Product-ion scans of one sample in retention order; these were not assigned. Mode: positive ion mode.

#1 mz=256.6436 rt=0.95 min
83.090:347 114.059:398 115.004:247 125.053:369 133.082:591 147.065:412 154.057:487 159.071:68 170.037:211 171.872:86 173.042:64 188.128:730 189.040:193 189.131:190 190.092:927 190.206:362 191.057:899 193.130:229 206.031:322 206.139:512 207.056:283 209.074:662 210.107:426 215.011:301 236.957:286 239.148:999 246.063:43 247.081:254 255.123:200

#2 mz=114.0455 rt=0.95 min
96.034:500 105.042:999 114.046:451

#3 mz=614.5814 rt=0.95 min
104.924:283 114.042:416 154.076:985 173.050:245 272.840:213 273.071:269 280.870:255 308.901:286 314.102:234 315.106:224 333.135:189 345.980:217 361.168:227 371.814:342 390.057:245 391.088:594 402.966:224 404.198:238 405.921:251 422.330:185 432.059:283 432.928:363 434.005:412 437.089:185 448.201:238 468.461:220 478.922:230 481.184:189 482.167:241 485.017:398 500.004:269 530.028:283 543.963:290 547.525:999 548.057:744 548.554:384

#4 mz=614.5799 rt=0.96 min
154.077:999 193.053:106 226.976:105 247.928:114 287.125:72 293.043:71 307.144:204 314.107:76 332.122:89 345.306:71 355.960:72 384.954:78 391.094:207 437.994:112 438.970:89 452.179:87 454.998:75 461.211:79 467.959:83 478.202:401 479.209:216 480.987:203 490.593:89 511.476:87 514.543:75 522.063:73 536.997:85 547.529:806 547.668:102 548.040:69 548.109:92 549.917:104 556.536:134 557.033:85 558.530:86 568.059:89

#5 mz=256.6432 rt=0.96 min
112.991:253 114.057:132 122.097:186 123.117:259 133.017:456 170.127:284 173.050:673 177.122:245 188.126:999 189.043:436 190.089:228 190.836:76 191.059:512 197.005:96 198.920:51 199.002:138 206.151:256 206.170:422 209.059:158 236.944:267 237.064:208 237.222:158 239.156:909 239.271:56 252.967:160 254.942:189 255.045:267

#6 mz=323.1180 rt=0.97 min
94.068:85 101.071:54 116.961:117 126.058:79 130.983:201 146.977:50 148.989:125 149.965:46 154.079:112 166.998:117 171.033:67 173.055:82 187.005:68 188.128:54 190.068:70 190.094:76 191.060:109 199.100:91 205.017:101 206.018:54 207.032:492 208.039:55 209.039:55 209.074:45 224.037:128 225.088:50 234.054:110 264.069:90 265.074:61 278.081:87 287.103:70 303.144:36 313.095:39 321.113:114 323.115:999

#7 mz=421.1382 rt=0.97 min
128.070:47 157.085:599 173.050:74 182.993:62 191.061:115 193.052:151 200.992:50 209.060:70 210.074:46 211.069:137 211.093:75 211.985:50 217.102:46 221.133:64 239.024:84 240.910:74 241.035:914 242.041:116 243.035:47 248.086:65 259.015:56 259.046:379 260.049:138 271.017:55 276.130:50 287.040:999 287.128:134 288.010:76 294.106:64 305.056:529 307.113:56 308.103:94 321.147:56 324.125:64 375.116:122 421.135:229

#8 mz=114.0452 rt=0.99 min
96.079:142 99.024:174 105.039:774 106.039:197 114.044:999

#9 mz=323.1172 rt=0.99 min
112.073:77 136.104:59 148.990:158 149.184:31 157.083:38 165.011:93 165.994:76 167.002:58 172.788:20 180.022:22 187.005:99 189.022:65 190.030:75 190.097:113 191.059:31 191.143:22 196.006:69 205.011:133 206.018:101 207.033:487 208.012:92 209.069:73 224.029:48 234.117:66 237.061:51 255.102:87 256.117:96 265.101:82 266.046:35 278.082:199 321.101:37 323.113:999

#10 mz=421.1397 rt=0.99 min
157.084:591 158.089:61 165.022:50 171.029:72 173.049:70 182.990:41 189.044:70 191.058:125 193.052:60 201.004:82 209.074:75 211.069:184 215.047:53 217.103:98 229.075:84 232.082:56 241.037:999 259.047:371 287.042:706 287.127:50 287.201:42 288.043:73 289.052:56 290.089:59 305.052:554 305.107:70 307.063:58 345.029:61 375.119:106 377.113:74 421.136:43

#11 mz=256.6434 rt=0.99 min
132.060:517 171.035:371 173.049:429 188.133:230 189.048:389 189.071:389 189.129:261 190.068:999 190.090:619 190.884:195 191.055:667 191.993:261 202.085:323 209.068:393 211.069:358 235.088:84 238.952:261 239.154:217 240.154:102 241.151:416 255.131:358

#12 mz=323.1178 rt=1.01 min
116.968:108 130.980:121 135.104:73 145.962:95 148.989:122 150.963:75 165.990:185 171.017:90 173.050:94 176.062:26 186.996:101 189.022:107 189.055:104 191.028:57 202.033:83 205.014:504 207.031:603 208.034:53 209.069:95 221.027:97 222.969:37 224.034:111 224.107:83 232.055:85 233.044:77 237.065:82 248.077:82 257.772:52 257.805:37 265.082:98 293.122:57 305.127:62 307.160:79 321.021:25 321.092:94 323.120:999

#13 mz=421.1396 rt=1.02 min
157.087:388 171.830:41 173.048:93 187.007:51 189.123:49 191.059:51 191.082:53 193.061:56 207.049:59 209.071:70 211.067:202 212.066:102 230.055:53 230.069:67 241.038:999 242.042:169 252.967:42 259.047:337 260.053:69 276.112:40 287.044:723 287.125:106 288.048:61 288.132:45 305.054:438 365.120:55 375.104:43 376.124:50

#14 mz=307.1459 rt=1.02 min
115.008:79 147.076:102 151.030:82 151.098:194 154.077:249 156.074:101 157.086:211 171.038:111 173.065:102 189.047:184 191.058:165 195.049:76 207.053:65 209.070:192 209.214:30 220.773:45 242.079:56 242.158:131 251.078:76 265.096:80 270.114:81 281.030:100 288.159:68 305.125:65 305.160:548 307.145:999

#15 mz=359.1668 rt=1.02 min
84.081:48 118.997:81 129.098:45 135.000:57 157.083:999 158.082:41 177.042:74 179.023:41 195.052:138 199.048:52 213.062:103 223.049:206 223.107:68 224.054:80 225.068:53 226.070:107 241.061:507 243.101:65 245.049:57 248.147:52 289.147:60 302.128:45 307.134:48 311.142:127

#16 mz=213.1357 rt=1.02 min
117.065:476 146.086:999 148.135:47 151.097:180 175.082:404 194.097:176 195.125:392 197.006:94

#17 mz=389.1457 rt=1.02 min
177.069:163 195.083:76 235.113:263 255.049:113 257.085:41 273.058:63 293.155:999 294.155:168 353.117:52

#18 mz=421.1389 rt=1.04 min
154.081:95 157.082:587 158.089:65 173.044:70 191.058:195 193.056:170 195.025:64 211.067:55 212.064:66 213.044:108 229.082:41 241.037:827 242.035:102 259.044:430 260.059:68 287.042:999 287.127:43 288.044:107 305.050:447 305.130:43 307.153:49 313.036:54 323.067:45 324.113:72 330.112:52 375.122:68 376.118:105 421.136:262

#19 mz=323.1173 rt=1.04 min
147.979:67 148.993:308 150.969:102 156.071:71 179.081:97 187.003:31 189.020:56 189.071:67 190.024:77 205.018:173 206.022:72 207.037:252 208.029:58 209.064:35 214.046:60 221.014:66 225.060:78 228.059:97 237.068:38 249.047:30 264.082:42 277.098:73 278.085:65 295.126:28 304.101:41 305.170:42 321.125:53 321.158:62 321.280:44 323.115:999

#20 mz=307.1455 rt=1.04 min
125.053:188 154.073:395 169.039:54 172.067:141 173.045:103 173.076:70 189.043:164 191.054:124 207.045:113 209.070:285 210.076:102 233.037:118 233.978:157 237.070:95 268.112:102 279.068:49 281.094:123 290.129:141 305.158:973 307.142:999

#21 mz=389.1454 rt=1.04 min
137.039:58 177.070:124 195.076:46 197.009:48 235.113:67 237.037:50 255.045:45 293.154:999 294.161:108

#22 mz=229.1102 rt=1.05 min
95.085:121 116.072:378 130.978:239 133.039:312 148.992:198 154.069:41 155.121:128 161.079:113 162.062:999 187.010:137 188.030:110 193.979:190 207.027:103 213.069:178 226.057:128 229.111:124

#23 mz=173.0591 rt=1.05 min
78.022:62 87.031:129 107.089:41 134.059:60 151.013:42 154.075:999 162.003:43 162.971:61 169.038:43 173.056:116

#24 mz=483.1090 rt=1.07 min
222.031:45 234.938:84 257.000:99 275.012:205 293.032:70 303.007:77 305.049:53 306.974:64 307.140:47 321.015:146 329.003:53 347.013:119 347.049:50 363.104:80 367.024:86 391.095:999 392.099:109 437.106:232 438.116:67 466.205:45

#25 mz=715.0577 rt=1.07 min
236.875:77 304.946:52 314.850:61 330.940:83 350.874:127 352.965:74 368.886:114 370.975:84 374.824:157 388.986:82 392.837:157 393.829:80 394.833:83 407.013:93 410.843:152 411.834:84 428.852:459 430.851:79 446.865:547 447.853:84 448.867:141 464.881:410 465.878:93 466.972:105 467.959:64 482.882:113 482.944:63 484.970:178 485.993:59 522.052:66 562.954:69 571.030:73 580.893:59 580.958:999 581.959:343 582.951:73

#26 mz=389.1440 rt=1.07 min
119.027:45 159.059:47 160.990:60 175.057:66 177.073:203 179.080:43 195.081:197 200.032:57 215.010:52 235.111:164 253.149:42 255.053:211 256.050:47 271.070:44 273.062:157 293.157:999 294.158:94 295.159:84 341.389:40 353.120:79 372.891:96

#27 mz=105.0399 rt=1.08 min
105.038:999

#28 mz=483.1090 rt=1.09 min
197.950:43 198.961:45 224.978:43 239.001:45 253.074:55 262.977:45 275.012:81 282.890:56 293.023:166 294.034:44 303.004:67 303.086:50 307.141:88 310.999:67 311.033:43 316.867:51 321.019:443 329.005:87 329.192:45 337.103:49 339.931:43 347.006:132 348.020:61 361.091:44 363.101:132 364.112:46 368.124:42 369.041:50 388.969:42 391.093:999 392.102:223 393.097:60 424.948:44 437.096:135 445.087:43 480.983:46

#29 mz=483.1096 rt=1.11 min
196.939:84 198.113:66 252.946:68 257.000:156 271.949:66 275.013:113 276.021:93 293.022:331 298.962:80 303.007:141 303.036:96 305.067:88 314.856:67 321.020:193 321.270:69 329.011:70 330.014:106 346.167:66 347.020:135 350.406:69 357.861:67 363.102:367 364.094:83 367.025:75 379.977:71 382.919:72 388.343:97 391.098:999 392.096:241 392.821:78 394.106:97 398.348:71 437.055:71 437.097:179 439.108:80 439.148:68

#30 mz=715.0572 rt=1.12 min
158.089:130 294.923:89 314.859:193 350.877:98 356.803:87 368.888:97 371.089:94 372.891:136 374.819:182 375.824:105 377.134:134 388.981:102 392.829:182 410.837:252 411.843:107 428.852:494 446.868:332 447.863:116 448.866:205 464.871:293 464.913:79 465.878:224 466.876:123 466.952:177 468.994:92 479.924:79 482.885:195 484.973:349 502.985:120 543.973:79 562.949:121 580.956:999 581.159:97 581.959:268 582.182:93 582.956:241

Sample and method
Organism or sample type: Homo sapiens
MS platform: maXis
Extract: ethanol-water 1:1
Material: facial skin swab
Method: C18 reverse phase, ESI positive, maXis
Clinical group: healthy
Dataset: Shiseido skin samples
Repository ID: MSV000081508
